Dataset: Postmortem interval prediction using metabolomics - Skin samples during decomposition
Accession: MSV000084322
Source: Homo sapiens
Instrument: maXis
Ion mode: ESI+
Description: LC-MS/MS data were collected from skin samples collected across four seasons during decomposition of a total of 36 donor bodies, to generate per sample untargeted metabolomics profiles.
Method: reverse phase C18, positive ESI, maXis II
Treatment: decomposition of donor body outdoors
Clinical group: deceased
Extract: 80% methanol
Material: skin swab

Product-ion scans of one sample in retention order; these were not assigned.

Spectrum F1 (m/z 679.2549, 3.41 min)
335.1889 (4), 336.1781 (4), 337.1018 (38), 338.1061 (5), 339.1089 (3), 351.1912 (8), 365.1375 (100), 366.1419 (20), 367.1184 (4), 367.1434 (5)

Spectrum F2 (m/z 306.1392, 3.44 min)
151.0446 (53), 179.1210 (47), 225.0482 (53), 241.1915 (37), 261.1353 (63), 271.1465 (40), 271.1964 (45), 283.0628 (45), 289.1483 (37), 306.1403 (100)

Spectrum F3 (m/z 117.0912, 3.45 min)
84.0550 (12), 89.0582 (16), 99.0703 (8), 117.0938 (100)

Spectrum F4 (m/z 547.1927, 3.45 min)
233.0768 (13), 234.0840 (3), 335.1866 (3), 337.1036 (100), 338.0572 (3), 338.1060 (17), 339.0749 (3), 339.1127 (3), 365.1326 (3)

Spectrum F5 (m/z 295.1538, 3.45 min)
167.0595 (11), 179.1400 (11), 182.0752 (12), 227.0875 (9), 241.1895 (8), 277.1855 (9), 285.0466 (10), 286.0300 (10), 293.1695 (13), 295.1515 (100)

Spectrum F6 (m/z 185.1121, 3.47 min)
85.0362 (5), 126.0590 (8), 160.9689 (7), 163.0897 (10), 163.1146 (17), 171.0625 (12), 181.0073 (8), 181.1260 (10), 185.1121 (100)

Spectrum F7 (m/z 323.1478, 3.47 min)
141.0899 (5), 151.0560 (8), 154.0857 (6), 203.0954 (5), 236.9438 (7), 247.1421 (6), 265.2648 (7), 321.1001 (5), 321.1729 (7), 323.1452 (100)

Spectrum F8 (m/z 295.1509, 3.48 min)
97.0678 (7), 109.0612 (7), 174.1217 (7), 183.0906 (7), 215.0211 (7), 277.1469 (8), 277.1797 (11), 282.9689 (7), 293.1454 (11), 295.1522 (100)

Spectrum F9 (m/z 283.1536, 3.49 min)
111.1116 (77), 166.0468 (56), 209.1878 (52), 247.0841 (57), 247.2404 (58), 265.1376 (86), 265.1567 (59), 265.2408 (86), 277.0931 (62), 281.1653 (100)

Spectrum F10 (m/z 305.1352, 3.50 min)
98.9681 (6), 111.0479 (6), 134.0981 (6), 185.1358 (7), 197.0098 (6), 267.1572 (6), 268.1701 (5), 273.0900 (6), 303.0974 (8), 305.1326 (100)

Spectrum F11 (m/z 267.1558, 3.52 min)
109.1007 (4), 127.0391 (4), 141.0940 (4), 145.0854 (4), 167.0673 (4), 208.1621 (4), 248.2479 (4), 249.1109 (4), 251.1365 (7), 267.1555 (100)

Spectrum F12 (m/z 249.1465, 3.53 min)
167.0443 (3), 187.1328 (3), 188.0578 (2), 207.0036 (3), 231.0893 (3), 232.1258 (3), 239.0910 (4), 241.0726 (3), 243.1045 (4), 249.1452 (100)

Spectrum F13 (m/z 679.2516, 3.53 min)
335.1848 (3), 337.0447 (7), 337.1033 (61), 338.1068 (7), 339.1098 (3), 363.1876 (2), 365.1364 (100), 365.1959 (5), 366.1404 (23), 367.1404 (4)

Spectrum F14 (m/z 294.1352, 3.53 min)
106.0774 (61), 109.0334 (64), 120.0852 (58), 121.0883 (42), 149.0500 (67), 155.1129 (49), 208.0665 (50), 209.1093 (51), 211.0945 (100), 285.0686 (77)

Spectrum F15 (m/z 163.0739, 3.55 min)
105.0338 (100), 107.0712 (63), 132.0599 (24), 141.9771 (36)

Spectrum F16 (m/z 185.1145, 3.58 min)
110.0128 (68), 121.1061 (43), 149.0534 (81), 163.1107 (25), 168.1389 (52), 169.0920 (69), 181.0420 (100)

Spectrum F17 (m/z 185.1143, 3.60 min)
84.9914 (8), 140.9588 (8), 141.0970 (8), 141.9609 (6), 143.0949 (6), 143.1560 (7), 159.9691 (7), 167.1033 (8), 170.0667 (7), 185.1120 (100)

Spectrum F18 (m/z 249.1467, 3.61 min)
129.0506 (75), 161.1313 (69), 191.0609 (100), 196.9556 (83), 205.0507 (70), 213.2736 (62), 223.0392 (77), 225.9719 (66), 231.1001 (93), 232.1679 (80)

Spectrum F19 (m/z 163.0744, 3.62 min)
101.0952 (28), 105.0359 (100), 106.0126 (11), 107.0721 (32), 108.0155 (21)

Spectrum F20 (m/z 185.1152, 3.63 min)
81.0664 (7), 98.0696 (10), 116.0881 (9), 129.0555 (11), 139.0782 (7), 163.0689 (7), 163.1163 (17), 167.1092 (28), 167.1502 (12), 185.1121 (100)

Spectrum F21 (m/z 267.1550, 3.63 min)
95.0678 (8), 114.0544 (7), 123.0459 (8), 123.1204 (7), 189.1323 (6), 209.1463 (10), 220.1356 (9), 249.1214 (8), 251.1534 (7), 267.1516 (100)

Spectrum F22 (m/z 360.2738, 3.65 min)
105.0380 (8), 163.0759 (31), 164.0752 (9), 174.0890 (5), 174.1550 (23), 182.1373 (5), 187.0703 (5), 246.1646 (9), 311.2188 (5), 360.2742 (100)

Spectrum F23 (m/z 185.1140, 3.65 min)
145.0868 (8), 145.1128 (8), 151.0989 (5), 163.1131 (21), 167.0989 (6), 181.1265 (5), 185.1123 (100)

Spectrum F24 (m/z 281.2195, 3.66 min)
97.0995 (17), 105.0332 (16), 124.0883 (14), 197.1428 (14), 207.0796 (18), 221.1200 (28), 245.1535 (16), 263.2198 (19), 265.2422 (16), 281.2189 (100)

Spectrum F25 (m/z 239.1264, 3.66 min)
95.0810 (18), 105.0303 (22), 106.0460 (34), 123.1145 (24), 141.0484 (14), 163.0719 (100), 181.0854 (15), 192.9878 (17), 221.1988 (20), 224.0448 (23)

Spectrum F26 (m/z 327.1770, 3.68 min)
95.0517 (8), 156.0922 (11), 195.1302 (13), 291.1244 (10), 291.1477 (10), 309.1720 (11), 311.2120 (9), 325.1604 (19), 325.2051 (25), 327.1797 (100)

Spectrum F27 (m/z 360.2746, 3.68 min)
105.0299 (13), 112.0515 (8), 163.0747 (36), 170.1635 (9), 171.0853 (12), 174.1505 (12), 246.1557 (41), 246.1786 (19), 341.2356 (10), 360.2728 (100)

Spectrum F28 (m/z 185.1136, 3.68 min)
85.0285 (9), 89.0414 (8), 105.0650 (15), 121.0716 (9), 149.0739 (11), 161.9769 (12), 163.1110 (66), 167.0922 (11), 167.1143 (9), 185.1130 (100)

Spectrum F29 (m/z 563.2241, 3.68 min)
249.1122 (29), 249.1470 (5), 250.1082 (4), 293.1041 (7), 323.0925 (5), 337.0292 (5), 337.1048 (100), 338.1135 (22), 365.1463 (5), 366.1330 (7)

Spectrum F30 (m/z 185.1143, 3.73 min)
91.0426 (9), 111.0948 (9), 138.1307 (9), 145.0998 (12), 163.1143 (13), 169.0786 (13), 169.1225 (12), 181.1254 (17), 182.1321 (9), 185.1145 (100)

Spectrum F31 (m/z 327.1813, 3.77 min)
153.0815 (30), 173.0829 (34), 218.1708 (31), 263.1980 (47), 267.0720 (36), 290.1694 (34), 309.1689 (72), 325.1469 (41), 325.2024 (100), 325.2257 (57)

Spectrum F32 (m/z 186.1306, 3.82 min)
100.9946 (18), 127.0944 (30), 154.0491 (16), 163.1010 (32), 163.1163 (43), 168.1040 (16), 181.0389 (18), 181.1227 (40), 182.1359 (18), 186.1320 (100)

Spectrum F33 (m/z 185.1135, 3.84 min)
97.0696 (12), 134.9974 (12), 139.1048 (14), 142.0790 (12), 163.0777 (13), 163.1170 (52), 167.1065 (14), 168.1081 (12), 181.1270 (45), 185.1151 (100)

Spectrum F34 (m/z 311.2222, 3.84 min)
127.1171 (63), 149.0565 (60), 167.1029 (32), 169.1194 (40), 193.1583 (33), 209.1185 (93), 265.1123 (33), 293.2034 (100), 295.1893 (44), 309.2078 (38)

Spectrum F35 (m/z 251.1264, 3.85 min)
121.0736 (100), 127.0782 (75), 151.0434 (77), 193.1126 (60), 197.0073 (59), 209.0402 (85), 211.0616 (60), 229.0603 (49), 233.0926 (56), 235.2063 (52)

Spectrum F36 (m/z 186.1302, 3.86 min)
95.0497 (25), 97.0936 (21), 127.0981 (22), 139.1157 (45), 151.1040 (31), 163.1172 (67), 167.1030 (19), 167.1464 (25), 181.1174 (27), 186.1319 (100)

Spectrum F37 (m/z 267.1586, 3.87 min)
107.0906 (9), 125.0446 (9), 139.1138 (11), 194.0761 (12), 235.1028 (10), 249.1417 (23), 250.1263 (17), 263.0772 (9), 265.1375 (15), 267.1555 (100)

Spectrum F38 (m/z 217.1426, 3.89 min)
105.0346 (32), 131.0806 (19), 134.1071 (16), 135.1074 (23), 153.1328 (23), 154.1318 (30), 171.1188 (22), 197.0086 (17), 215.0250 (16), 217.1398 (100)

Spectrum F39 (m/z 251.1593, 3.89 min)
109.1056 (4), 165.1259 (3), 167.1023 (4), 185.0925 (3), 209.1154 (3), 217.2020 (4), 233.0476 (3), 233.1671 (4), 249.1484 (4), 251.1616 (100)

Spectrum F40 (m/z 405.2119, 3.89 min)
143.0718 (24), 163.0755 (26), 213.1157 (29), 217.1068 (48), 227.1211 (93), 228.1288 (32), 245.1393 (36), 387.2132 (100), 390.1753 (29), 403.1754 (23)

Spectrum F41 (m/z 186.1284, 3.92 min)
123.1145 (31), 127.0673 (38), 163.0921 (11), 163.1161 (49), 167.0290 (19), 167.0762 (20), 181.1238 (54), 186.1295 (100)

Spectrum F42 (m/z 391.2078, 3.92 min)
97.1038 (11), 203.1261 (11), 213.1136 (20), 227.1266 (13), 231.1206 (22), 245.1364 (12), 355.2070 (23), 373.2195 (100), 374.2244 (24), 391.2057 (48)

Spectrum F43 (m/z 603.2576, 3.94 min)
153.0714 (2), 243.0994 (3), 261.1090 (26), 262.1099 (3), 289.1297 (2), 363.1819 (4), 365.1383 (100), 365.1900 (2), 366.1367 (25), 367.1932 (3)

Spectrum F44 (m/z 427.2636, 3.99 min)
135.1079 (16), 160.9966 (16), 163.1132 (23), 207.1408 (16), 261.1047 (19), 267.1201 (18), 375.1794 (16), 425.1646 (26), 425.2605 (18), 427.2628 (100)

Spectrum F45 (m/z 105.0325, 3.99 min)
105.0180 (68), 105.0346 (100), 105.0952 (5), 105.1488 (3), 105.2350 (5)

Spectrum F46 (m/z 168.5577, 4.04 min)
107.0860 (100), 123.0410 (20), 126.9708 (87), 138.0546 (39)

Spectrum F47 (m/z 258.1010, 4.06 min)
126.0725 (48), 163.0675 (61), 164.0548 (64), 164.0793 (63), 179.0009 (38), 191.0679 (71), 215.0194 (66), 240.1362 (42), 256.2689 (54), 258.1025 (100)

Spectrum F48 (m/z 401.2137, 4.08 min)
111.0776 (52), 143.0892 (41), 157.0902 (38), 175.0985 (55), 227.1095 (39), 227.1380 (41), 258.0832 (65), 369.2195 (50), 399.2552 (39), 399.3020 (100)

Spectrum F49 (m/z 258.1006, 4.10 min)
105.0326 (30), 117.0926 (33), 160.9898 (36), 163.0740 (61), 164.0791 (60), 197.0089 (43), 215.0212 (92), 239.1265 (22), 240.1293 (44), 258.1021 (100)

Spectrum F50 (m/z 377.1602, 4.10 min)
160.9907 (19), 178.9985 (8), 191.0594 (7), 197.0821 (6), 215.0222 (12), 258.0996 (100), 259.1051 (9), 277.0707 (8), 295.0828 (22), 313.0971 (13)

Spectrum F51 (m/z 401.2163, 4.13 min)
151.0664 (45), 163.0755 (100), 201.0827 (41), 203.1309 (43), 228.1481 (56), 245.1527 (46), 343.1969 (46), 365.2256 (59), 381.2351 (41), 399.3113 (74)

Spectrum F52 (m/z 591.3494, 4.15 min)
259.0918 (8), 261.1092 (100), 262.1164 (15), 351.1465 (4), 351.2000 (8), 353.1662 (9), 353.2311 (92), 354.2327 (19), 355.2285 (6), 589.2832 (4)

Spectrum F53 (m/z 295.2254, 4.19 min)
95.0465 (30), 161.1280 (26), 165.0914 (24), 189.1160 (31), 219.1535 (26), 223.1362 (24), 229.0756 (32), 259.1940 (24), 277.2148 (100), 278.2135 (26)

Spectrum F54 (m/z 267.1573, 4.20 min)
93.0476 (59), 99.0480 (85), 107.0849 (79), 128.0407 (93), 133.0958 (65), 165.1221 (100), 173.0874 (68), 223.1201 (70), 263.0484 (83), 265.1346 (87)

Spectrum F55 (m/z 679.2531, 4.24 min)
337.1023 (53), 338.1105 (10), 351.1820 (5), 351.2136 (5), 365.0319 (3), 365.1352 (100), 366.1421 (24), 367.1493 (4), 367.1971 (6), 677.3400 (3)

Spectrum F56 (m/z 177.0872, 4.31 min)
137.0675 (11), 177.0876 (100)

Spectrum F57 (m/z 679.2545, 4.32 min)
335.2047 (3), 337.1054 (71), 338.1107 (16), 339.1043 (4), 365.1353 (100), 366.1365 (22), 367.1394 (7), 367.2117 (4), 415.2499 (3), 471.1859 (6)

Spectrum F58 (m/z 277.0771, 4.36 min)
165.0380 (17), 165.0720 (59), 166.0705 (23), 206.0612 (12), 226.0708 (11), 240.0937 (14), 241.0261 (11), 241.0989 (19), 242.1085 (26), 277.0741 (100)

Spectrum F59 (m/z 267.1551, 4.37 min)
153.0581 (55), 167.0937 (57), 173.1223 (59), 198.1162 (65), 220.1713 (54), 237.0901 (59), 249.1525 (100), 250.1843 (56), 251.2104 (58), 265.1363 (59)

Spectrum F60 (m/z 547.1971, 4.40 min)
233.0405 (4), 233.0784 (17), 249.1041 (3), 307.1611 (4), 309.1388 (4), 335.1834 (6), 337.0014 (4), 337.1038 (100), 338.1018 (19), 339.1093 (7)

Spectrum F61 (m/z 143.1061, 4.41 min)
98.0934 (14), 104.8476 (5), 107.0796 (14), 143.1026 (100)

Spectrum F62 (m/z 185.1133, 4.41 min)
102.0627 (4), 143.1042 (14), 160.9787 (14), 167.1070 (18), 170.0645 (15), 179.9810 (15), 185.1142 (100)

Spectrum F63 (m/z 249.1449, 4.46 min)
115.1136 (9), 125.0873 (8), 147.1218 (9), 153.0972 (10), 173.1419 (8), 213.1065 (12), 215.1694 (6), 247.1162 (9), 249.1423 (100)

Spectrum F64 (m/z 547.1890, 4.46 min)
195.0940 (4), 233.0777 (13), 261.0975 (9), 307.1487 (6), 335.1340 (3), 337.1019 (100), 338.1110 (31), 339.1036 (5), 545.2369 (5), 545.2977 (9)

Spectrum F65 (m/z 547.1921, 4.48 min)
140.0577 (4), 227.1316 (4), 233.0515 (5), 233.0778 (14), 261.1203 (6), 337.1041 (100), 338.0476 (5), 338.1113 (23), 544.2632 (6), 545.2620 (4)

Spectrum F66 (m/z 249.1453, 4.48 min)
135.0842 (62), 169.0579 (84), 172.9832 (60), 179.0014 (62), 181.0864 (100), 213.1444 (50), 215.0222 (65), 216.0808 (60), 229.0803 (59), 230.1150 (60)

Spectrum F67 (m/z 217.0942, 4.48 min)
105.0293 (100), 136.9527 (59), 173.0827 (60), 197.1554 (58), 198.1394 (68), 199.0958 (40), 201.1404 (35), 215.0123 (71)

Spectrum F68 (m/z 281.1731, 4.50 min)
95.0548 (9), 125.0632 (7), 150.0656 (9), 151.1439 (8), 211.0733 (7), 236.1393 (8), 263.1249 (9), 265.1830 (9), 279.1883 (7), 281.1733 (100)

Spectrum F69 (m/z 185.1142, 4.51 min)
139.0372 (9), 163.1173 (11), 167.1044 (8), 176.0270 (12), 178.9819 (9), 185.1171 (100)

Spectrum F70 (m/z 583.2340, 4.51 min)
201.1124 (8), 201.1274 (7), 267.1596 (30), 337.1009 (12), 347.2178 (11), 403.1866 (8), 523.2110 (19), 581.2881 (9), 581.3604 (9), 583.2377 (100)

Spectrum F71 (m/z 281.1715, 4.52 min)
139.0768 (9), 181.1601 (13), 245.0835 (7), 263.1367 (8), 263.1643 (13), 265.1219 (9), 265.1713 (7), 275.0868 (10), 279.2030 (10), 281.1680 (100)

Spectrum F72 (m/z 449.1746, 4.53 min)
229.0646 (8), 241.1527 (8), 245.1264 (11), 259.1071 (9), 293.2099 (13), 392.2419 (10), 411.2179 (12), 429.2373 (9), 447.2408 (20), 449.1808 (100)

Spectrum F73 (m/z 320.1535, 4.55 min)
118.0762 (29), 197.1143 (51), 226.0582 (32), 233.0671 (27), 241.1120 (39), 261.1102 (45), 301.1682 (28), 318.1378 (36), 318.1855 (34), 320.1529 (100)

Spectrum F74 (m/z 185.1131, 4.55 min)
121.0975 (13), 161.9640 (13), 163.1087 (8), 167.1378 (13), 185.1169 (100)

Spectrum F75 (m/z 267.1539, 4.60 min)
109.0980 (41), 161.1342 (57), 171.0625 (37), 189.0474 (38), 215.0202 (48), 233.1802 (42), 245.0383 (37), 249.1525 (100), 249.1832 (68), 251.2018 (75)

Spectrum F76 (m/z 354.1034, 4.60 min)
116.0421 (10), 167.0740 (8), 181.1123 (9), 187.1612 (7), 189.1057 (8), 317.1918 (8), 335.1820 (12), 352.1543 (12), 352.2317 (7), 354.1034 (100)

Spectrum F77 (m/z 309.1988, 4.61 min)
105.0347 (21), 173.0971 (17), 209.1577 (24), 275.2073 (39), 291.2066 (20), 293.1859 (15), 293.2172 (24), 307.1473 (22), 307.1859 (24), 309.2033 (100)

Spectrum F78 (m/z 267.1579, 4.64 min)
93.0682 (12), 97.0617 (12), 139.0766 (12), 157.1216 (10), 162.0401 (11), 162.0906 (11), 248.1349 (11), 249.1174 (15), 251.2002 (14), 267.1555 (100)

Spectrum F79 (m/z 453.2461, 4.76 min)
135.0433 (8), 227.1149 (6), 233.0771 (11), 241.1423 (7), 269.1516 (8), 293.1684 (11), 377.1889 (6), 389.2641 (6), 451.2394 (22), 453.2464 (100)

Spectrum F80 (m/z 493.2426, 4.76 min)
185.0791 (4), 249.1143 (4), 269.1326 (4), 289.1742 (4), 300.2910 (4), 331.2013 (5), 337.1090 (4), 491.2465 (7), 491.2887 (8), 493.2433 (100)

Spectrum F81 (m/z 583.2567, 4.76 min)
183.0932 (7), 261.1142 (8), 267.1531 (21), 269.1062 (5), 337.1058 (100), 338.1106 (27), 397.2188 (5), 581.2662 (7), 581.3224 (12), 581.3731 (6)

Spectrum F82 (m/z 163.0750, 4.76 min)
91.0574 (15), 105.0340 (76), 106.0337 (19), 107.0715 (15), 163.0784 (100)

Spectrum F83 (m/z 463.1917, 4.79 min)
170.0815 (20), 233.0834 (12), 261.1112 (6), 341.1616 (6), 347.1071 (10), 432.2682 (6), 433.2792 (5), 461.2178 (6), 461.2518 (11), 463.1925 (100)

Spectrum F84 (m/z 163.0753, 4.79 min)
105.0339 (56), 163.0751 (100)

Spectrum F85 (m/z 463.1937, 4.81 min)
168.0669 (6), 169.0717 (7), 170.0761 (8), 255.1637 (18), 347.1082 (9), 432.2542 (6), 443.2289 (8), 443.2625 (10), 448.3401 (6), 463.1925 (100)

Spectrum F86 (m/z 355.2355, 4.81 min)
100.1129 (28), 109.1108 (26), 123.0417 (25), 172.0757 (29), 184.1309 (31), 191.1294 (26), 193.1596 (24), 269.1459 (30), 338.2321 (43), 353.2243 (100)

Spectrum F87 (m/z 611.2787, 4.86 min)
227.1318 (10), 267.1624 (19), 297.2005 (11), 337.1074 (29), 337.2256 (26), 365.1353 (100), 366.1358 (21), 609.2554 (28), 609.2867 (18), 609.3297 (18)

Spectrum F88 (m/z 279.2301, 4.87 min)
81.0710 (15), 93.0672 (13), 95.0855 (22), 113.0918 (27), 133.0989 (21), 135.1169 (15), 137.1347 (15), 163.1478 (16), 261.2157 (14), 279.2264 (100)

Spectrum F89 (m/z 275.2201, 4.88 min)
91.0523 (56), 95.0847 (89), 105.0742 (72), 109.0921 (100), 119.0871 (55), 203.0930 (64), 203.1611 (63), 211.1975 (61), 239.2021 (59), 241.1873 (56)

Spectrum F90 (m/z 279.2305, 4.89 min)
91.0571 (15), 95.0826 (10), 96.0874 (13), 97.1027 (11), 103.0535 (10), 163.1031 (15), 261.2202 (19), 277.1740 (13), 277.2193 (13), 279.2270 (100)

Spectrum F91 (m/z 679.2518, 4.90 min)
335.2079 (3), 337.1024 (49), 337.2251 (3), 338.1087 (11), 339.1005 (4), 351.2133 (4), 365.1338 (100), 365.1891 (4), 366.1375 (19), 367.1369 (5)

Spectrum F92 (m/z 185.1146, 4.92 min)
125.1312 (13), 139.0958 (8), 145.0248 (8), 160.9756 (9), 162.9977 (6), 163.1259 (17), 167.1252 (10), 180.0251 (14), 185.1143 (100)

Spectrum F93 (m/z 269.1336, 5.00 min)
109.0626 (91), 157.1206 (55), 166.9775 (45), 171.1052 (50), 190.1337 (42), 228.1149 (47), 233.0705 (36), 251.1610 (71), 260.1217 (41), 267.1641 (100)

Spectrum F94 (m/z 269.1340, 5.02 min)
85.1036 (20), 99.0469 (20), 133.1052 (26), 137.1368 (23), 177.1149 (20), 239.1732 (20), 253.1189 (36), 253.2043 (24), 267.1451 (32), 269.1341 (100)

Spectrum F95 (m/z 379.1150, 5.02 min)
152.1061 (6), 154.0792 (6), 203.0936 (5), 207.0990 (7), 264.1517 (6), 268.0369 (5), 337.1768 (5), 343.1877 (5), 377.2332 (12), 379.1153 (100)

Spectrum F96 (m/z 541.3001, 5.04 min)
127.0410 (3), 248.1490 (3), 297.1620 (3), 303.1052 (3), 329.1270 (3), 469.2226 (4), 539.2045 (5), 539.2776 (3), 539.3201 (5), 541.3008 (100)

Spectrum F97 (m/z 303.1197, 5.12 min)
95.0857 (26), 141.0640 (20), 146.0964 (18), 165.0193 (27), 169.0865 (15), 201.1459 (16), 217.0808 (15), 234.0721 (25), 257.0807 (19), 303.1191 (100)

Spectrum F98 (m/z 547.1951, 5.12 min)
233.0759 (9), 234.0720 (4), 245.1316 (3), 335.1904 (4), 335.2215 (10), 337.1014 (100), 338.0489 (5), 338.1069 (28), 544.3127 (4), 545.3813 (11)

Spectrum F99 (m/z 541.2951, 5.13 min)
181.1283 (8), 187.0748 (6), 193.0884 (8), 249.0960 (6), 308.1726 (5), 505.3258 (6), 507.3806 (8), 521.2342 (7), 539.3105 (11), 541.2956 (100)

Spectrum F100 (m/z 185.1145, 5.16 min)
85.0891 (3), 139.1065 (5), 167.1003 (7), 167.1480 (11), 185.1128 (100)
